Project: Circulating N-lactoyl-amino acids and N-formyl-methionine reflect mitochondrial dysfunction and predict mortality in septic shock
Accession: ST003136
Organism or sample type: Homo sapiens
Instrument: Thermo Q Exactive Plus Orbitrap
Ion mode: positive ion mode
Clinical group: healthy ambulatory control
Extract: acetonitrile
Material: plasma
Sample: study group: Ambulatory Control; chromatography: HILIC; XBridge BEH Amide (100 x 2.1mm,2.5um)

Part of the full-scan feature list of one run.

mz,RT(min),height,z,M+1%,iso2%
224.113,4.95,1.3e5,-,-,-
475.063,4.95,1.3e5,-,-,-
839.022,4.95,1.2e5,-,-,-
180.102,4.95,1.1e5,-,-,-
128.107,4.95,9.1e4,-,-,-
861.003,4.95,8.8e4,-,-,-
136.062,4.95,7.4e4,-,-,-
95.024,4.95,3.6e4,-,-,-
205.121,4.97,8.4e5,-,-,-
185.960,4.97,3.6e5,-,-,-
316.982,4.97,3.4e5,-,-,-
463.978,4.97,2.7e5,-,-,-
100.112,4.97,2.2e5,-,-,-
208.140,4.97,1.8e5,-,-,-
230.133,4.97,8.9e4,-,-,-
332.956,4.97,8.4e4,-,-,-
174.112,4.97,8.1e4,-,-,-
210.160,4.97,7.7e4,-,-,-
126.055,4.97,5.9e4,-,-,-
199.001,4.97,5.9e4,-,-,-
145.049,4.99,5.7e5,-,-,-
410.257,4.99,5.6e5,-,-,-
206.136,4.99,3.5e5,-,-,-
321.202,4.99,2.1e5,-,-,-
246.094,5.00,6.4e5,-,-,-
84.081,5.00,5.2e5,-,-,-
95.060,5.00,1.7e5,-,-,-
168.063,5.00,1.1e5,-,-,-
189.031,5.00,5.3e4,-,-,-
252.115,5.02,3.5e5,-,-,-
430.161,5.02,2.1e5,-,-,-
419.103,5.02,1.7e5,-,-,-
197.090,5.02,1.7e5,-,-,-
156.042,5.02,1.5e5,-,-,-
242.079,5.02,1.2e5,-,-,-
211.012,5.02,8.0e4,-,-,-
572.235,5.02,5.3e4,-,-,-
195.074,5.04,5.9e5,-,-,-
166.084,5.04,4.4e5,-,-,-
208.094,5.04,4.2e5,-,-,-
233.063,5.04,3.8e5,-,-,-
251.136,5.04,3.7e5,-,-,-
231.134,5.04,3.0e5,-,-,-
175.108,5.04,3.0e5,-,-,-
204.030,5.04,2.9e5,-,-,-
228.010,5.04,2.9e5,-,-,-
156.073,5.04,2.6e5,-,-,-
408.073,5.04,2.3e5,-,-,-
176.128,5.04,1.4e5,-,-,-
386.124,5.04,1.2e5,-,-,-
221.024,5.04,1.1e5,-,-,-
71.073,5.04,1.0e5,-,-,-
99.067,5.04,9.1e4,-,-,-
265.116,5.04,7.0e4,-,-,-
383.116,5.06,7.1e5,-,-,-
225.046,5.06,6.6e5,-,-,-
199.069,5.06,5.7e5,-,-,-
118.122,5.06,5.6e5,-,-,-
395.156,5.06,4.4e5,-,-,-
134.092,5.06,4.2e5,-,-,-
219.047,5.06,3.7e5,-,-,-
157.097,5.06,3.2e5,-,-,-
359.124,5.06,3.1e5,-,-,-
167.074,5.06,2.5e5,-,-,-
131.082,5.06,2.4e5,-,-,-
98.060,5.06,2.3e5,-,-,-
158.092,5.06,2.2e5,-,-,-
249.096,5.06,1.7e5,-,-,-
225.067,5.06,1.6e5,-,-,-
71.062,5.06,1.1e5,-,-,-
780.549,5.06,1.0e5,-,-,-
115.050,5.06,8.2e4,-,-,-
189.087,5.06,7.2e4,-,-,-
403.142,5.08,4.2e5,-,-,-
145.097,5.08,3.5e5,-,-,-
169.058,5.08,2.6e5,-,-,-
124.043,5.08,2.6e5,-,-,-
390.105,5.08,2.1e5,-,-,-
541.082,5.08,1.8e5,-,-,-
388.132,5.08,1.4e5,-,-,-
547.102,5.08,1.3e5,-,-,-
288.086,5.08,1.1e5,-,-,-
98.035,5.08,8.3e4,-,-,-
174.124,5.08,8.2e4,-,-,-
187.079,5.08,6.7e4,-,-,-
177.087,5.08,6.7e4,-,-,-
289.071,5.08,6.2e4,-,-,-
391.101,5.10,6.7e5,1,19,-
158.067,5.10,6.1e5,-,-,-
116.030,5.10,5.9e5,-,-,-
203.043,5.10,4.5e5,-,-,-
227.064,5.10,4.0e5,-,-,-
174.087,5.10,3.0e5,-,-,-
261.088,5.10,2.5e5,-,-,-
227.083,5.10,2.5e5,-,-,-
178.053,5.10,1.6e5,-,-,-
359.135,5.10,1.3e5,-,-,-
501.198,5.10,1.1e5,-,-,-
203.139,5.10,1.1e5,-,-,-
175.119,5.10,8.3e4,-,-,-
195.121,5.10,7.1e4,-,-,-
80.948,5.12,6.8e5,-,-,-
218.113,5.12,5.2e5,-,-,-
221.063,5.12,3.5e5,-,-,-
396.126,5.12,2.8e5,-,-,-
182.048,5.12,2.5e5,-,-,-
509.162,5.12,2.1e5,-,-,-
159.076,5.12,2.0e5,-,-,-
243.095,5.12,2.0e5,-,-,-
207.066,5.12,1.3e5,-,-,-
241.129,5.12,1.2e5,-,-,-
113.071,5.12,9.1e4,-,-,-
120.090,5.12,7.7e4,-,-,-
251.103,5.12,6.4e4,-,-,-
139.050,5.12,4.4e4,-,-,-
82.053,5.12,4.2e4,-,-,-
117.068,5.14,5.7e5,-,-,-
197.053,5.14,4.5e5,-,-,-
201.087,5.14,4.2e5,-,-,-
204.087,5.14,3.8e5,-,-,-
82.945,5.14,3.0e5,-,-,-
150.077,5.14,2.1e5,-,-,-
126.055,5.14,1.3e5,-,-,-
221.113,5.14,1.2e5,-,-,-
186.076,5.14,1.1e5,-,-,-
217.118,5.14,1.1e5,-,-,-
220.118,5.14,1.0e5,-,-,-
103.050,5.14,7.0e4,-,-,-
220.030,5.14,6.6e4,-,-,-
806.566,5.14,5.2e4,-,-,-
120.056,5.14,5.2e4,-,-,-
203.085,5.14,5.2e4,-,-,-
133.097,5.14,5.1e4,-,-,-
164.074,5.16,7.7e5,1,10,10
136.076,5.16,7.2e5,1,7,-
161.092,5.16,6.3e5,-,-,-
165.055,5.16,6.2e5,1,11,-
150.058,5.16,5.3e5,-,-,-
119.016,5.16,4.8e5,-,-,-
111.055,5.16,3.7e5,-,-,-
334.093,5.16,2.9e5,-,-,-
102.045,5.16,2.7e5,-,-,-
123.044,5.16,2.3e5,-,-,-
205.097,5.16,2.3e5,-,-,-
175.071,5.16,2.2e5,-,-,-
340.113,5.16,2.2e5,-,-,-
239.106,5.16,2.0e5,-,-,-
177.033,5.16,1.9e5,1,21,-
203.114,5.16,1.8e5,-,-,-
133.032,5.16,1.7e5,-,-,-
158.045,5.16,1.6e5,-,-,-
109.029,5.16,1.6e5,-,-,-
169.080,5.16,1.5e5,-,-,-
246.145,5.16,1.5e5,-,-,-
115.050,5.16,1.3e5,-,-,-
123.055,5.16,1.3e5,-,-,-
392.166,5.16,1.2e5,-,-,-
96.044,5.16,1.2e5,-,-,-
119.049,5.16,1.1e5,-,-,-
128.107,5.16,1.1e5,-,-,-
386.146,5.16,9.8e4,-,-,-
73.084,5.16,9.6e4,-,-,-
136.043,5.16,9.4e4,-,-,-
115.087,5.16,9.2e4,-,-,-
184.072,5.16,8.8e4,-,-,-
96.922,5.16,8.8e4,-,-,-
133.105,5.16,8.8e4,-,-,-
118.065,5.16,8.7e4,-,-,-
218.092,5.16,8.3e4,-,-,-
760.583,5.16,6.8e4,-,-,-
192.086,5.16,6.5e4,-,-,-
198.862,5.16,6.5e4,-,-,-
184.133,5.16,6.3e4,-,-,-
525.121,5.16,6.3e4,-,-,-
141.041,5.16,6.1e4,-,-,-
227.103,5.16,5.8e4,-,-,-
95.049,5.16,5.1e4,-,-,-
318.970,5.16,4.8e4,-,-,-
267.031,5.16,4.4e4,-,-,-
89.042,5.18,6.4e5,-,-,-
162.076,5.18,6.1e5,1,7,-
317.056,5.18,5.8e5,1,13,-
145.050,5.18,5.7e5,-,-,-
147.076,5.18,5.0e5,1,10,-
151.070,5.18,4.8e5,-,-,-
130.050,5.18,4.6e5,-,-,-
194.118,5.18,4.1e5,-,-,-
120.081,5.18,3.0e5,-,-,-
127.039,5.18,2.9e5,-,-,-
144.066,5.18,2.9e5,-,-,-
97.028,5.18,2.9e5,-,-,-
188.071,5.18,2.3e5,-,-,-
133.059,5.18,1.8e5,-,-,-
163.060,5.18,1.7e5,-,-,-
758.568,5.18,1.4e5,1,53,-
463.157,5.18,1.4e5,-,-,-
150.086,5.18,1.3e5,-,-,-
583.195,5.18,1.2e5,-,-,-
160.060,5.18,1.2e5,-,-,-
209.059,5.18,1.1e5,-,-,-
458.202,5.18,1.0e5,-,-,-
116.114,5.18,1.0e5,-,-,-
185.103,5.18,9.7e4,-,-,-
147.044,5.18,8.9e4,-,-,-
337.142,5.18,8.2e4,-,-,-
99.044,5.18,8.1e4,-,-,-
196.082,5.18,7.5e4,-,-,-
782.567,5.18,7.4e4,-,-,-
209.092,5.18,6.9e4,-,-,-
269.074,5.18,6.7e4,-,-,-
365.105,5.18,6.5e4,-,-,-
293.098,5.18,5.8e4,-,-,-
126.091,5.18,5.7e4,-,-,-
408.179,5.18,5.1e4,-,-,-
88.058,5.18,4.8e4,-,-,-
314.147,5.18,4.5e4,-,-,-
153.066,5.18,4.2e4,-,-,-
221.092,5.18,3.8e4,-,-,-
122.096,5.18,3.7e4,-,-,-
174.112,5.20,4.6e5,-,-,-
168.096,5.20,4.1e5,-,-,-
339.038,5.20,1.8e5,-,-,-
165.058,5.20,1.5e5,-,-,-
421.151,5.20,1.2e5,-,-,-
178.071,5.20,1.1e5,-,-,-
281.164,5.20,1.1e5,-,-,-
88.039,5.20,1.0e5,-,-,-
254.088,5.20,1.0e5,-,-,-
214.130,5.20,9.9e4,-,-,-
104.075,5.20,9.8e4,-,-,-
112.050,5.20,8.0e4,-,-,-
130.077,5.20,6.2e4,-,-,-
786.598,5.20,5.9e4,-,-,-
218.139,5.20,5.6e4,-,-,-
261.011,5.20,5.4e4,-,-,-
146.060,5.20,5.4e4,-,-,-
198.076,5.20,5.3e4,-,-,-
126.066,5.20,5.0e4,-,-,-
104.035,5.20,4.6e4,-,-,-
101.061,5.20,3.9e4,-,-,-
185.092,5.20,3.7e4,-,-,-
80.049,5.22,5.7e5,1,7,-
132.066,5.22,4.9e5,-,-,-
201.030,5.22,4.5e5,-,-,-
74.060,5.22,3.4e5,-,-,-
104.074,5.22,2.7e5,-,-,-
104.067,5.22,2.3e5,-,-,-
285.116,5.22,2.0e5,-,-,-
259.005,5.22,1.6e5,-,-,-
179.048,5.22,1.2e5,-,-,-
203.102,5.22,1.2e5,-,-,-
519.101,5.22,1.0e5,-,-,-
415.132,5.22,1.0e5,-,-,-
188.092,5.22,9.5e4,-,-,-
115.095,5.22,6.5e4,-,-,-
409.112,5.22,6.4e4,-,-,-
276.070,5.22,5.9e4,-,-,-
89.071,5.22,4.3e4,-,-,-
199.180,5.22,4.2e4,-,-,-
94.065,5.22,3.9e4,-,-,-
225.207,5.22,3.4e4,-,-,-
87.046,5.22,3.2e4,-,-,-
268.052,5.24,3.7e5,-,-,-
283.140,5.24,2.0e5,-,-,-
321.081,5.24,1.9e5,-,-,-
413.096,5.24,1.3e5,-,-,-
208.088,5.24,1.2e5,-,-,-
402.146,5.24,8.5e4,-,-,-
254.100,5.24,8.4e4,-,-,-
210.073,5.24,7.3e4,-,-,-
302.094,5.24,7.3e4,-,-,-
231.093,5.24,5.9e4,-,-,-
349.150,5.24,5.7e4,-,-,-
419.116,5.24,5.3e4,-,-,-
138.066,5.24,4.5e4,-,-,-
130.159,5.24,4.1e4,-,-,-
158.118,5.24,3.7e4,-,-,-
101.035,5.24,3.6e4,-,-,-
366.116,5.26,8.3e5,-,-,-
263.074,5.26,7.2e5,1,10,-
372.136,5.26,5.9e5,-,-,-
229.088,5.26,5.9e5,-,-,-
132.077,5.26,5.7e5,-,-,-
156.077,5.26,4.0e5,-,-,-
142.086,5.26,3.5e5,-,-,-
396.038,5.26,2.8e5,-,-,-
215.139,5.26,2.4e5,-,-,-
198.124,5.26,2.4e5,-,-,-
190.107,5.26,2.3e5,-,-,-
413.141,5.26,2.1e5,-,-,-
265.104,5.26,2.0e5,-,-,-
81.045,5.26,2.0e5,-,-,-
202.068,5.26,1.9e5,-,-,-
318.095,5.26,1.8e5,-,-,-
202.101,5.26,1.8e5,-,-,-
245.150,5.26,1.8e5,-,-,-
147.113,5.26,1.7e5,-,-,-
191.103,5.26,1.7e5,-,-,-
146.092,5.26,1.5e5,-,-,-
164.092,5.26,1.5e5,-,-,-
254.026,5.26,1.3e5,-,-,-
110.060,5.26,1.3e5,-,-,-
189.123,5.26,1.2e5,-,-,-
82.065,5.26,9.7e4,-,-,-
172.072,5.26,9.4e4,-,-,-
249.085,5.26,9.3e4,-,-,-
161.038,5.26,7.8e4,-,-,-
224.095,5.26,7.3e4,-,-,-
136.062,5.26,7.2e4,-,-,-
208.118,5.26,7.1e4,-,-,-
697.076,5.26,7.0e4,-,-,-
240.061,5.26,6.7e4,-,-,-
289.071,5.26,6.4e4,-,-,-
187.108,5.26,6.3e4,-,-,-
327.068,5.26,6.3e4,-,-,-
87.055,5.26,5.7e4,-,-,-
135.080,5.26,5.1e4,-,-,-
136.037,5.26,4.8e4,-,-,-
93.022,5.26,4.2e4,-,-,-
180.102,5.26,3.6e4,-,-,-
195.088,5.26,3.0e4,-,-,-
114.091,5.28,6.4e5,-,-,-
191.017,5.28,5.7e5,-,-,-
285.156,5.28,3.4e5,-,-,-
205.118,5.28,3.1e5,-,-,-
334.139,5.28,2.8e5,-,-,-
307.026,5.28,2.7e5,-,-,-
110.071,5.28,1.8e5,-,-,-
262.128,5.28,1.8e5,-,-,-
307.138,5.28,1.8e5,-,-,-
182.092,5.28,1.6e5,-,-,-
359.046,5.28,1.4e5,-,-,-
337.064,5.28,1.4e5,-,-,-
268.148,5.28,1.2e5,-,-,-
161.128,5.28,1.1e5,-,-,-
170.092,5.28,1.0e5,-,-,-
194.102,5.28,8.5e4,-,-,-
74.024,5.28,8.3e4,-,-,-
306.030,5.28,8.0e4,-,-,-
124.039,5.28,6.9e4,-,-,-
72.044,5.28,6.7e4,-,-,-
213.123,5.28,6.6e4,-,-,-
227.139,5.28,6.3e4,-,-,-
258.108,5.28,5.3e4,-,-,-
172.097,5.28,5.3e4,-,-,-
232.044,5.28,5.1e4,-,-,-
784.583,5.28,4.9e4,-,-,-
243.134,5.28,4.8e4,-,-,-
152.071,5.28,4.3e4,-,-,-
73.076,5.28,3.7e4,-,-,-
485.084,5.28,3.5e4,-,-,-
245.161,5.30,4.2e5,-,-,-
210.062,5.30,1.4e5,-,-,-
228.098,5.30,7.0e4,-,-,-
255.145,5.30,6.5e4,-,-,-
257.149,5.30,5.3e4,-,-,-
159.113,5.30,4.6e4,-,-,-
212.092,5.30,3.1e4,-,-,-
295.129,5.32,7.9e5,1,15,-
131.118,5.32,6.0e5,1,7,-
503.158,5.32,5.7e5,1,26,34
88.076,5.32,5.3e5,-,-,-
417.198,5.32,5.2e5,1,19,-
233.063,5.32,5.0e5,-,-,-
381.027,5.32,4.2e5,-,-,-
313.046,5.32,1.9e5,-,-,-
363.072,5.32,1.5e5,-,-,-
267.109,5.32,1.3e5,-,-,-
349.073,5.32,1.0e5,-,-,-
236.149,5.32,8.1e4,-,-,-
267.120,5.32,7.7e4,-,-,-
76.076,5.32,4.9e4,-,-,-
312.050,5.32,4.4e4,-,-,-
226.107,5.32,3.3e4,-,-,-
175.144,5.32,3.0e4,-,-,-
93.065,5.34,3.7e5,-,-,-
403.009,5.34,3.1e5,-,-,-
75.055,5.34,1.9e5,-,-,-
184.058,5.34,1.1e5,-,-,-
234.981,5.34,9.4e4,-,-,-
104.992,5.34,8.2e4,-,-,-
100.039,5.34,7.4e4,-,-,-
571.038,5.34,6.8e4,-,-,-
507.066,5.34,5.9e4,-,-,-
211.992,5.34,4.4e4,-,-,-
97.076,5.34,4.4e4,-,-,-
245.107,5.36,7.8e5,1,9,-
159.076,5.36,3.2e5,-,-,-
131.082,5.36,2.8e5,-,-,-
86.060,5.36,2.5e5,-,-,-
228.973,5.36,2.1e5,-,-,-
168.066,5.36,8.1e4,-,-,-
166.086,5.38,7.4e5,-,-,-
219.027,5.38,5.8e5,-,-,-
225.047,5.38,5.1e5,-,-,-
244.947,5.38,2.2e5,-,-,-
147.022,5.38,1.0e5,-,-,-
283.062,5.40,4.5e5,-,-,-
137.943,5.40,4.0e5,-,-,-
146.118,5.40,2.4e5,-,-,-
